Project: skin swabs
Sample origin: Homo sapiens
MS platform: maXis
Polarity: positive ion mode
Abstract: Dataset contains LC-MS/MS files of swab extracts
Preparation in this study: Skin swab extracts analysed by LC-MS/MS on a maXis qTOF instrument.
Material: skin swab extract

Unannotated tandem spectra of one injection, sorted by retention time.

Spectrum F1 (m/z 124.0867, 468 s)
         peak_mz    Intensity (%)
=================================
        124.0875              100
         98.9676                8

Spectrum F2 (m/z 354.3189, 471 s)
         peak_mz    Intensity (%)
=================================
        354.3176              100
        331.3043               51
        313.2948               20
         99.0598               19
        332.2988               15
        333.2934               14
        113.0792               13
         97.0947               13
        295.2789               12
        296.2848                9
        101.0425                7
         88.8897                7
        111.0625                7
        228.1269                7
        335.3084                7
        246.2343                7
        197.1532                7
        267.2460                6

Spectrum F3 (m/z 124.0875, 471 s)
         peak_mz    Intensity (%)
=================================
        124.0869              100
        123.0913               11
        123.9642                6
        124.0417                2

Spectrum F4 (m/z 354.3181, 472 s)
         peak_mz    Intensity (%)
=================================
        354.3173              100
        331.3038               77
        332.3067               20
        313.2962               15
        352.3913               12
        295.2846               10
        118.0357                8
        131.0872                7
        140.0632                6
         99.0645                6
         97.0607                6
        158.1452                6
        145.1045                6
        302.1140                5
        315.3112                5
        117.0607                5
        333.3060                5
         97.0467                5

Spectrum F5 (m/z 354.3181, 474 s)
         peak_mz    Intensity (%)
=================================
        331.3062              100
        354.3169               99
        332.3073               36
        295.2817               21
        313.2879               17
        352.3924               15
        314.3000               13
        117.0729               12
        228.1219               11
        131.0760                9
        163.1134                9
        352.3572                9
        113.1297                8
        336.3034                8
         97.1009                8
        111.1192                8
        333.2918                8
        121.0742                8

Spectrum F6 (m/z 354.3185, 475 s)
         peak_mz    Intensity (%)
=================================
        354.3175              100
        331.3035               62
        313.2946               26
        332.3054               19
        113.0793               12
        295.2935                8
        135.0799                7
        113.0221                6
        320.0306                6
        117.0715                6
        129.0703                6
        167.1133                6
        298.3179                6
        352.3890                5
        130.0729                5
        100.0656                5
         97.0453                5
        228.1199                5

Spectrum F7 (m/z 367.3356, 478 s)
         peak_mz    Intensity (%)
=================================
        367.3403              100
        228.1180               40
        298.3556               19
         95.0847               15
        309.0443               15
        185.1340               14
        193.2015               14
        165.1670               13
        341.0687               13
        111.1195               13
        365.4109               13
        231.2075               12
        241.2067               12
        147.1160               12
        298.3076               12
        269.2275               11
        352.3156               11
        167.1817               10

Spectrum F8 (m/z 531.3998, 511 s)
         peak_mz    Intensity (%)
=================================
        117.0907              100
        175.1330               84
        173.1537               66
        115.1125               64
        233.1755               38
        291.2167               15
        231.1942               13
        349.2517                8
        115.0715                8
        101.0963                8
         99.0796                7
        483.3527                5
        176.1415                5
        234.1782                5
        251.1852                5
        157.1262                4
        118.0935                4
        408.3041                4

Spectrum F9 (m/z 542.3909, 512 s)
         peak_mz    Intensity (%)
=================================
        173.1529              100
        115.1121               65
        231.1985               43
        214.1534               38
         81.0324               29
        429.2827               28
        117.0921               27
        243.1787               25
        185.1345               21
        233.1758               18
        289.2408               14
        347.2838               13
        174.1544               12
        348.2842               11
        387.2684               10
        175.1342               10
        116.1157               10
        115.0804                9

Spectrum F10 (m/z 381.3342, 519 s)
         peak_mz    Intensity (%)
=================================
        381.3321              100
        206.1363                7
        222.9832                6
        360.3354                5
        136.0505                4
        357.2110                4
        379.3585                3
        363.3031                3
        336.3223                3
        211.9775                3

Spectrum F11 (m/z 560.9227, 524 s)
         peak_mz    Intensity (%)
=================================
        175.1315              100
        117.0912               87
        115.1115               55
        173.1527               55
        233.1759               40
        101.0957               15
        349.2806               13
        118.0930               12
        559.3975               12
        115.0759               11
        349.2553               11
        350.2629               11
        174.1564               10
        291.2168                9
        558.4304                9
        407.2920                8
        523.3766                8
        398.2554                7

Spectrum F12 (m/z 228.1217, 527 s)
         peak_mz    Intensity (%)
=================================
        228.1205              100
        228.1572               20
        227.2217               10
        227.1855                9
        228.2342                7
        227.1207                3

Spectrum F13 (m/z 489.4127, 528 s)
         peak_mz    Intensity (%)
=================================
        171.1372              100
        155.1083               16
         98.9839               13
        487.3195               13
        297.8750               10
        235.1058                9
        365.2422                9
        380.9220                9
        421.2265                9
        349.9682                8
        443.7411                8
        420.9917                8
        219.0950                7
        143.1059                7
        487.3621                7
        177.1249                7
        417.3063                7
        469.3759                7

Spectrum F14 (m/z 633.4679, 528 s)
         peak_mz    Intensity (%)
=================================
        633.4666              100
        547.3785                9
        563.3935                8
        228.1174                7
        175.1402                6
        457.3266                6
        589.2031                6
        415.2649                6
        540.4109                5
        392.9486                5
        631.3345                5
        303.2043                5
        224.0658                5
        299.3030                5
        569.5207                5
        171.0630                5
        617.5252                5
        630.8357                5

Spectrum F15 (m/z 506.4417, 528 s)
         peak_mz    Intensity (%)
=================================
        171.1335              100
        172.1399               60
        101.0762               41
        171.1113               38
        255.2699               37
        113.1302               32
        503.4211               29
        471.3182               27
        196.8663               25
        138.9087               25
        197.2447               25
        487.7824               25
        193.1402               24
        141.1653               24
        172.1158               24
        184.8886               23
        305.1771               23
        489.4216               22

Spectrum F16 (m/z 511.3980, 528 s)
         peak_mz    Intensity (%)
=================================
        511.3958              100
        508.5892               10
        254.2431                4
        509.5848                4
        232.0504                3
        221.1362                3
        157.1204                3
        357.3319                3
        471.7986                3
        318.7880                3
        208.0825                3
        182.9752                2
        475.2126                2
        388.3067                2
        307.1530                2
        222.1444                2
        256.1185                2
        283.2622                2

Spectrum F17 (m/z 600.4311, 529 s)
         peak_mz    Intensity (%)
=================================
        173.1533              100
        117.0915               49
        429.2811               40
        115.1129               39
        214.1543               29
        185.1348               26
        243.1779               24
        175.1332               19
        233.1770               18
        174.1548               17
        289.2364               16
        272.7037               14
        485.3354               13
        231.1959               13
        487.3199               13
         81.0288               13
        347.2780               13
        313.2011               11

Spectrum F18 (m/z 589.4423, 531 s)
         peak_mz    Intensity (%)
=================================
        117.0909              100
        115.1124               80
        173.1541               79
        175.1317               69
        233.1749               46
        291.2160               27
        118.0941               18
        101.0957               13
        407.2989               13
        176.1380               12
        115.0729               12
        174.1556               11
        231.1966                9
        116.1167                6
        234.1790                6
        251.1809                6
        159.1380                5
        158.1205                5

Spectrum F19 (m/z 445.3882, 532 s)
         peak_mz    Intensity (%)
=================================
        171.1374              100
        231.2505               20
        364.0245               16
        379.8222               15
        323.1063               15
        151.1454               15
        241.1972               14
        442.4450               14
        443.2802               14
        294.1521               12
        443.3246               11
        443.3941               11
        429.2428               11
        173.8294                9
        429.0800                9
        399.3686                9
        404.8349                4

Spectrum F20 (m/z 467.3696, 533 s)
         peak_mz    Intensity (%)
=================================
        467.3718              100
        286.0410                7
         82.9458                7
        225.1133                6
        120.0880                6
        279.1824                6
        270.3171                6
        315.9628                5
        163.0952                5
        382.8915                5
         80.9461                5
        271.3213                4
        230.2084                4
        384.9250                4
        229.1306                4
        288.1426                3

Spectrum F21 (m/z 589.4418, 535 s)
         peak_mz    Intensity (%)
=================================
        117.0909              100
        175.1328               75
        115.1120               74
        173.1522               67
        233.1740               63
        587.5560               17
        589.4470               15
        291.2166               15
        101.0950               15
        174.1575               11
        118.0952               11
        349.2605               10
        465.3410               10
        231.1923               10
        407.3046                9
        115.0774                8
        176.1395                8
        116.1013                5

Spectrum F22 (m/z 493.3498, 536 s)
         peak_mz    Intensity (%)
=================================
        493.3531              100
        327.2560               44
        491.3817               44
        318.8000               39
        471.8061               31
        270.3162               29
        381.7987               29
        171.1375               25
        222.8728               25
        476.7296               25
        228.1195               24
        214.0692               22
        445.7937               20
        286.0669               20
        489.7884               19
        359.8377               19
        127.1106               19
        363.7930               19

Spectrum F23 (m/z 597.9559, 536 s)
         peak_mz    Intensity (%)
=================================
        173.1555              100
        115.1112               49
         81.0330               35
        214.1593               25
        429.2853               25
        231.1940               22
        243.1709               20
        233.1764               19
        101.0963               18
        193.1453               16
        543.3788               16
        289.2363               15
        369.2677               14
        311.2112               14
        272.1970               13
        117.0892               12
        174.1615               10
        561.3982               10

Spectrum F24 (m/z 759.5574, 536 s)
         peak_mz    Intensity (%)
=================================
        759.5602              100
        757.5072                4
        758.0209                3
        200.1702                2
        755.6028                2
        756.6204                1
        559.5004                1
        349.2540                1
        626.4029                1
        757.6030                1
        562.3528                1
        756.5181                1
        233.1680                1
        571.8967                1
        291.2279                1
        308.2675                1
        457.3123                1
        340.2926                1

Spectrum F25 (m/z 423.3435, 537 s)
         peak_mz    Intensity (%)
=================================
        423.3455              100
        239.2325                4
        205.1468                4
        157.0612                3
        421.3591                3
        149.0206                2
        151.0690                2
        126.0633                2
        405.3799                2
        335.9299                2
        264.1904                2
        367.3690                2
        258.9969                2
        228.1214                1
        385.2409                1

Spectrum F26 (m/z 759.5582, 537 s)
         peak_mz    Intensity (%)
=================================
        759.5597              100
        757.6201                2
        758.0333                2
        171.1361                2
        756.6274                2
        228.1191                2
        349.2583                2
        251.2076                1
        729.0067                1
        173.1411                1
        195.0542                1
        757.5021                1
        103.0749                1
        101.0632                1
        453.7879                1
        545.0306                1
        152.0976                1
        172.1429                1

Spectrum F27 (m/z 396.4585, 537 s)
         peak_mz    Intensity (%)
=================================
        396.4538              100
        228.1183               13
        298.3464               11
        299.3479                8
        297.3278                3
        379.3956                2
        228.2631                2
        242.1450                2
        377.3298                2
        394.3953                1
        359.1662                1
        393.9878                1
        394.2211                1

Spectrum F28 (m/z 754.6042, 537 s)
         peak_mz    Intensity (%)
=================================
        171.1389              100
        754.6046               48
        199.1699               21
        259.1903               16
        751.5896               14
        117.0898               12
        200.1783               12
        177.1176               11
        172.1390               11
        441.3111               11
        751.4957               11
        257.0242               11
        429.3331               11
        554.0359               11
        517.3239               10
        175.1365               10
         91.0733                9
        696.0106                9

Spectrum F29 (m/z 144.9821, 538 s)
         peak_mz    Intensity (%)
=================================
        121.9656              100
        144.9807               96
        131.9621               23
        103.9545               18
        123.9626                9

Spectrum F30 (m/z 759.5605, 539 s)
         peak_mz    Intensity (%)
=================================
        759.5590              100
        756.5999                5
        757.5293                4
        184.0735                4
        117.0943                3
        101.0602                3
        271.1893                3
        195.1463                3
        757.5947                3
        591.4927                3
        100.0845                3
        389.2555                3
        228.1201                3
        605.4722                2
        675.3629                2
        556.3256                2
        606.4907                2
        605.5969                2

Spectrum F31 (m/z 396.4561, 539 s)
         peak_mz    Intensity (%)
=================================
        396.4553              100
        228.1208               18
        299.3495                5
        313.1191                5
        298.3412                4
        267.1964                4
        207.0235                4
        198.0179                4
        107.9655                3
        333.1687                3
        229.0833                2
        228.0737                2
        229.1241                2
        377.2882                2
        394.2112                2
        338.3402                2
        394.3932                2

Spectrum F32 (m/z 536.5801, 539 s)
         peak_mz    Intensity (%)
=================================
        536.5782              100
        282.2788               75
        489.8072               17
        283.2826               13
        274.8008               12
        281.2979               12
        408.7848               10
        299.3106                9
        363.7885                9
        534.5960                8
        453.7790                8
        318.7904                8
        284.2914                7
        314.3013                5
        228.1205                5
        471.7910                5
        117.0931                5
        320.7904                4

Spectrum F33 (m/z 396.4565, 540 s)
         peak_mz    Intensity (%)
=================================
        396.4548              100
        228.1199               18
        394.3437               16
        183.0933                4
         97.0988                3
        355.7965                3
        167.0377                3
        153.0917                3
        298.3453                3
        174.9905                2
        186.0867                2
        226.1012                2
        331.1681                2
        299.8113                2
        393.8819                2
        296.3312                2
        394.4397                2

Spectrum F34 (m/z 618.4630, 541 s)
         peak_mz    Intensity (%)
=================================
        117.0907              100
        173.1528               98
        175.1322               90
        115.1117               65
        233.1727               57
        349.2586               27
        291.2137               20
        115.0755               17
        231.1973               16
        101.0986               13
        176.1403               12
        407.2963               11
        174.1551               10
        234.1806               10
        118.0944               10
        228.1200                8
        291.2402                6
         97.0983                6

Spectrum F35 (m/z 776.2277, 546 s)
         peak_mz    Intensity (%)
=================================
        371.1054              100
        355.0694               94
        356.0734               47
        281.0497               46
        299.0584               43
        285.0068               37
        446.1181               32
        266.9984               31
        372.1049               28
        445.1264               28
        693.9879               28
        226.0428               26
        223.0626               24
        373.0973               23
        430.0802               22
        774.5868               22
        429.0789               22
        225.0559               20

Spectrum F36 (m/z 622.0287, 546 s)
         peak_mz    Intensity (%)
=================================
        117.0911              100
        173.1547               61
        622.0289               58
        175.1330               57
        115.1116               45
        233.1738               28
        231.1918               20
        349.2598               19
        171.1352               13
        291.2269               11
        232.1927                9
        367.2656                8
        116.1147                8
        101.0930                8
        298.3510                8
        620.5192                7
        166.1412                7
        477.9915                7

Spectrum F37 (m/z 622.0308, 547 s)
         peak_mz    Intensity (%)
=================================
        622.0305              100
        115.1129               64
        175.1384               59
        117.0915               39
        291.2145               28
        173.1534               27
        233.1749               26
        228.1200               18
        169.0405               16
        619.4329               15
        199.1680               15
        619.7426               13
        166.1231               13
        457.9753               13
        349.2292               13
        173.1163               12
        232.9898               12
        298.3492               12

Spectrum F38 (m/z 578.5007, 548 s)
         peak_mz    Intensity (%)
=================================
        199.1688              100
        578.4988               37
        562.5220               32
        171.1376               30
        296.2527               18
        172.1439               15
        240.2053               15
        576.4922               14
         98.9851               13
        326.3832               13
        417.1256               13
        561.4699               13
        232.8711               12
        167.0384               12
        225.1273               11
        228.1279                9
        221.9180                9
        352.2848                9

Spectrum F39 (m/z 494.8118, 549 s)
         peak_mz    Intensity (%)
=================================
        228.1253              100
        489.8046               61
        471.8161               60
        289.7850               37
        308.8199               33
        452.2828               32
        318.7953               31
        492.5023               31
        270.3083               30
        477.4224               29
        225.1261               29
        363.8028               28
        453.7880               28
        441.8426               28
        121.0134               27
        201.8663               27
        221.1143               26
        274.7982               26

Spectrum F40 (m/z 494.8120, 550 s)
         peak_mz    Intensity (%)
=================================
        489.8079              100
        447.7695               50
        228.1235               46
        471.7965               44
        494.8128               39
        408.7997               30
        230.1222               29
        255.2483               29
        455.1605               28
        124.9330               27
        328.9601               27
         98.9814               26
        270.3192               26
        288.0748               25
        229.1395               25
        275.8054               25
        287.0815               25
        480.4236               23

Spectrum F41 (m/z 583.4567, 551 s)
         peak_mz    Intensity (%)
=================================
        583.4550              100
        562.5262               10
        580.5576                9
        581.5306                8
        282.2729                8
        563.6624                5
        224.0938                5
        375.2430                5
        580.5285                5
        319.2575                4
        499.6111                4
        355.2781                4
        246.0324                4
        549.4915                4
        249.8599                4
        580.6905                4
        283.2617                4
        323.2768                4

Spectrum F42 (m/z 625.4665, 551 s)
         peak_mz    Intensity (%)
=================================
        625.4651              100
        173.1518                5
        228.1242                5
        579.5433                4
        414.8397                4
        175.1278                3
        103.0755                3
        385.2852                3
        622.0364                3
        291.2137                3
        425.2895                3
        313.2924                3
        607.5029                3
        559.0204                3
        421.2381                3
        504.8157                3
        197.2355                3
        446.3096                3

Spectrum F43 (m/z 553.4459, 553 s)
         peak_mz    Intensity (%)
=================================
        553.4453              100
        550.6276               49
        551.6260               38
        551.4250               22
        551.4677               20
        228.1195               16
        341.2678               16
        551.3687               14
        346.0258               11
        188.1320               11
        207.8705               11
        493.3583               10
        115.0732                9
        472.9716                9
        545.9683                9
        342.2720                8
        284.3276                8
        284.8060                8

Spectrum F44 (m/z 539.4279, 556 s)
         peak_mz    Intensity (%)
=================================
        539.4278              100
        282.2821               51
        250.2488               27
        537.5491               20
        489.8013               15
        522.4871               15
        299.2956               15
        268.2792               14
        251.2587               14
        191.8966               12
        493.4868               12
        201.0470               12
        283.2849               12
        200.8791               11
        228.1226               11
        264.2587               11
        300.3108               11
        458.2751               11

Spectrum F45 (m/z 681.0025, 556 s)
         peak_mz    Intensity (%)
=================================
        681.0117              100
        173.1526               88
        678.4595               57
        243.1796               38
        117.0916               37
        677.5410               36
        302.2015               35
        145.1038               34
        677.9588               33
        563.4702               32
        199.1681               29
        350.2779               28
        679.4382               28
        678.5161               27
        117.1183               27
        239.1285               26
        678.5730               25
        115.1082               25

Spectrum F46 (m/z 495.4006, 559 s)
         peak_mz    Intensity (%)
=================================
        495.4029              100
        318.7876                6
        489.8126                4
        220.1326                2
        133.0910                2
        288.0724                2
        298.3460                2
        493.3203                2
        408.8059                2
        274.8006                1
        323.1808                1
        412.9894                1
        491.8679                1
        336.7995                1
        363.8072                1
        318.8301                1
        386.1570                1
        269.8343                1

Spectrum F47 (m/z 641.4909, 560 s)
         peak_mz    Intensity (%)
=================================
        641.4953              100
        638.5264               21
        121.0192               11
        347.1723               10
        585.7365                9
        489.3238                9
        639.4026                8
        638.4001                8
        521.3876                7
        594.6478                6
        262.0548                6
        273.1641                6
        595.6001                6
        599.0124                6
        485.2984                6
        291.9410                5
        497.3622                5
        625.5565                5

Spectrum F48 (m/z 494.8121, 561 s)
         peak_mz    Intensity (%)
=================================
        318.7882              100
        426.7993               79
        242.2814               62
        288.0800               53
        475.3922               49
        231.7890               45
        270.3128               40
        471.7945               38
        487.8150               38
        246.8040               37
        363.7997               36
        243.2859               35
        381.7932               35
         82.9452               34
        172.8595               32
        278.9091               30
        453.7859               30
        489.7348               29

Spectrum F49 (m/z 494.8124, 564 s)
         peak_mz    Intensity (%)
=================================
        363.7900              100
        318.7947               99
        489.8124               95
        228.1207               77
        137.1345               64
        379.8282               55
        298.3596               54
        487.8078               53
        228.7933               52
        325.8029               50
        133.0927               49
        311.0351               48
        307.8020               48
        453.8111               45
        319.7951               44
        218.8710               43
        118.1029               42
        240.2307               42

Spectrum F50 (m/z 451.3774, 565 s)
         peak_mz    Intensity (%)
=================================
        228.1175              100
        259.1672               83
        170.0115               72
        236.9978               58
        198.8496               54
        187.0015               51
        202.1267               50
        206.8899               49
        407.9939               42
        160.8556               38
        412.0829               38
        413.0064               33
        449.0026               31
        286.8761               28
         98.9827               25
        432.3815               16

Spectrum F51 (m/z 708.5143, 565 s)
         peak_mz    Intensity (%)
=================================
        708.5056              100
        663.4534               72
        551.3268               64
        495.2672               57
        607.3923               49
        664.4574               45
        439.1995               43
        496.2699               32
        552.3280               28
        608.3967               26
        383.1417               25
        327.0749               19
        173.1574               15
        609.4029               14
        706.4850               12
        307.1260               10
        699.0376               10
        163.1447               10

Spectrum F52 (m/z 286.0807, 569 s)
         peak_mz    Intensity (%)
=================================
        228.1219              100
        261.8937               43
        263.8892               25
        262.8991               23
        257.9159               22
        155.0858               20
        215.8981               19
        126.9647               18
        204.8653               17
        229.1240               17
        235.8896               17
        230.1401               14
        233.8983               14
        232.8486               14
        240.1204               12
        231.8598               12
        228.0837               11
        230.7367               11

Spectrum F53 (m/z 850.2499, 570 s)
         peak_mz    Intensity (%)
=================================
        355.0702              100
        371.1013               84
        299.0634               55
        356.0694               50
        281.0493               38
        341.0177               32
        698.4834               31
        445.1209               29
        847.6454               27
        223.0677               26
        850.2585               23
        357.0705               19
        446.1261               19
        372.1016               18
        697.4702               17
        359.0267               17
        848.6299               16
        807.9930               16

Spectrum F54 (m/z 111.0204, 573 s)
         peak_mz    Intensity (%)
=================================
        110.0756              100
        111.0169               97
        110.0865               82
        111.0501               11

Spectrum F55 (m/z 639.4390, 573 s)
         peak_mz    Intensity (%)
=================================
        639.4366              100
        636.9737               14
        171.1367               11
        637.4188                9
        430.2198                7
        637.5398                7
        181.0532                5
        365.3064                5
        322.0161                5
        354.1520                5
        241.0523                5
        600.4626                4
        636.8867                4
        239.2303                4
        637.4655                4
        356.2946                4
        295.1327                4
        312.3117                4

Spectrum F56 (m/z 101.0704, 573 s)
         peak_mz    Intensity (%)
=================================
        101.0713              100
        101.0228               17
        100.5075               12
        101.2206                3

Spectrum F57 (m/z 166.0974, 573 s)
         peak_mz    Intensity (%)
=================================
        166.0960              100
        148.0840               21

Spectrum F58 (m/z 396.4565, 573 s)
         peak_mz    Intensity (%)
=================================
        396.4573              100
        298.3543               11
        351.1839               10
        379.3136               10
        266.1386                9
        349.1873                8
        210.9816                7
        171.9974                7
        394.4536                6
        377.1701                5
        380.3120                5
        255.1280                5
        269.9072                4
        332.2251                4
        224.1835                3
        228.0807                3
        352.2261                2
        228.1109                2

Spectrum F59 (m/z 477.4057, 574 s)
         peak_mz    Intensity (%)
=================================
         98.9844              100
        249.0654               24
        475.3604               23
        228.1250               23
        475.4095               22
        364.3073               22
        187.0591               21
        399.1670               20
        229.1324               19
        441.2241               19
        286.0126               18
        375.1960               16
        169.1833               16
        351.2671               15
        375.1084               14
        298.3452               13
        277.9065               13
        475.4975               11

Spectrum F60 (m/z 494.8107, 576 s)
         peak_mz    Intensity (%)
=================================
        318.7899              100
        493.0165               64
        489.8156               45
        228.1229               44
        270.3110               43
        363.7705               36
        195.1727               33
        487.8057               33
        379.7917               32
        271.3150               31
        453.7887               31
        426.7963               29
        290.7962               29
        471.7861               27
        189.0024               27
        469.7989               26
        333.8224               25
        251.0596               25

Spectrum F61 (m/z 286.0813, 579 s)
         peak_mz    Intensity (%)
=================================
        228.1192              100
        261.8911               23
        245.8877               21
        243.8881               21
        229.1281               16
        284.3341               15
         80.9464               14
        244.8844               13
        204.8678               12
        202.8741               11
        174.8541               10
        189.1626                9
        227.1355                9
        245.1351                9
        279.9078                9
        230.8627                9
        215.9011                9
        249.1143                8

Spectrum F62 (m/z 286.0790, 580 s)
         peak_mz    Intensity (%)
=================================
        228.1201              100
        261.8826               22
        243.8926               19
        217.8834               18
         94.0655               17
        263.9059               15
        215.8928               14
        286.0766               12
        199.1699               11
        202.8717               11
        247.8823               10
        229.1255                9
        284.3299                9
        187.1093                8
        216.8934                8
        238.8782                8
        126.9688                8
        244.8936                7

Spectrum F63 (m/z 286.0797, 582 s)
         peak_mz    Intensity (%)
=================================
        228.1213              100
        284.3392               26
        230.8636               17
        261.8934               16
        243.8843               15
        279.9070               12
        215.8979               11
        192.8699                8
        235.8912                8
        243.1356                8
        263.9014                8
        256.8888                7
        262.8932                6
        286.0763                6
        232.9584                5

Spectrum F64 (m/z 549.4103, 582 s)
         peak_mz    Intensity (%)
=================================
        549.4113              100
        546.5959               23
        547.5933               17
        228.1209               16
         98.9818               15
        507.3441               14
        234.0065               12
        357.2971               11
        307.8759                9
        528.5079                9
        515.5517                8
        167.1008                8
        471.9716                8
        547.2741                8
        167.0388                8
        178.9553                8
        528.4787                8
        299.0125                7

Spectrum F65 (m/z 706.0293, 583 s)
         peak_mz    Intensity (%)
=================================
        117.0901              100
        173.1546              100
        115.1098               60
        175.1354               58
        350.2650               33
        174.1532               31
        549.4096               30
        115.0773               27
        228.1182               27
        233.1750               26
        234.1766               25
        291.2148               24
        407.3001               23
        233.1107               22
        309.2368               22
        704.5001               22
        245.8306               21
        273.1993               19

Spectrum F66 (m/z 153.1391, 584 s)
         peak_mz    Intensity (%)
=================================
        153.1421              100
        112.0777               21
        137.0314               13

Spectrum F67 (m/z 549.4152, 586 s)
         peak_mz    Intensity (%)
=================================
        228.1268              100
        549.4159               77
        546.5967               64
        344.0501               36
        269.0651               35
        547.4012               35
        527.9862               34
        357.9076               32
        546.4927               32
        219.1195               27
        506.3156               27
        375.1667               26
        223.9926               26
        296.3276               25
        543.0685               25
        397.9580               24
        223.8803               23
        503.8868               22

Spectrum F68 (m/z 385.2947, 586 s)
         peak_mz    Intensity (%)
=================================
        228.1222              100
        383.4479               85
        325.1988               69
        359.8113               67
        383.3062               49
        344.1367               45
        383.2496               31
        263.0598                9

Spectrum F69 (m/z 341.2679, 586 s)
         peak_mz    Intensity (%)
=================================
        341.2705              100
         97.1033               23
        206.8958               15
        300.9702               14
        301.0447               14
        214.2257               11
        215.8697                9
        339.3285                4

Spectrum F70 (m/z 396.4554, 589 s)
         peak_mz    Intensity (%)
=================================
        396.4576              100
        228.1261               17
        279.1509               13
        227.9964               13
        197.0878               11
        229.1243               10
        206.8832               10
        327.3784               10
        210.9609               10
        321.3349                9
        213.0661                8
        239.0642                5
        357.8839                3

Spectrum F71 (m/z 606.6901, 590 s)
         peak_mz    Intensity (%)
=================================
        606.6920              100
        228.1193               19
        604.5232                5
        604.6637                5
        604.4447                5
        229.1224                4
        562.9846                4
        145.1234                4
        603.4460                4
        354.4072                4
        278.7993                4
        297.3335                4
        604.0702                4
        151.1494                3
        250.8912                3
        221.0088                3
        571.8316                3
        469.9360                3

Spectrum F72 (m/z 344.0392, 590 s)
         peak_mz    Intensity (%)
=================================
        228.1198              100
        226.0746               13
        229.1093               13
        303.9780               12
        107.9698               11
        202.8532               10
        139.0481                9
        281.0265                9
        137.0695                9
        302.1295                9
        275.1407                8
        269.1532                6
        342.4050                6
        342.2648                5
        342.1615                5
        140.0818                4

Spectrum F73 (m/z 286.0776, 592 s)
         peak_mz    Intensity (%)
=================================
        228.1211              100
        284.3312               27
        229.1248               19
        261.8943               16
        284.2903               15
        205.1118               14
        109.0284               12
        216.9204               12
         90.9726               12
        217.0788               11
         80.9483               10
        191.1308                9
        222.8671                9
        245.8847                8
        257.9540                8
        255.0339                8
        263.8923                8
        227.8735                7

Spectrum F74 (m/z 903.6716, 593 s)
         peak_mz    Intensity (%)
=================================
        903.6710              100
        901.6547               33
        756.5316                6
        899.6186                6
        391.0315                5
        201.1523                5
        427.0417                4
        285.0147                4
        229.1341                4
        505.3488                4
        706.1422                4
        816.0306                4
        880.2811                4
        901.7991                4
        899.7090                4
        744.9200                4
        786.6845                3
        900.6331                3
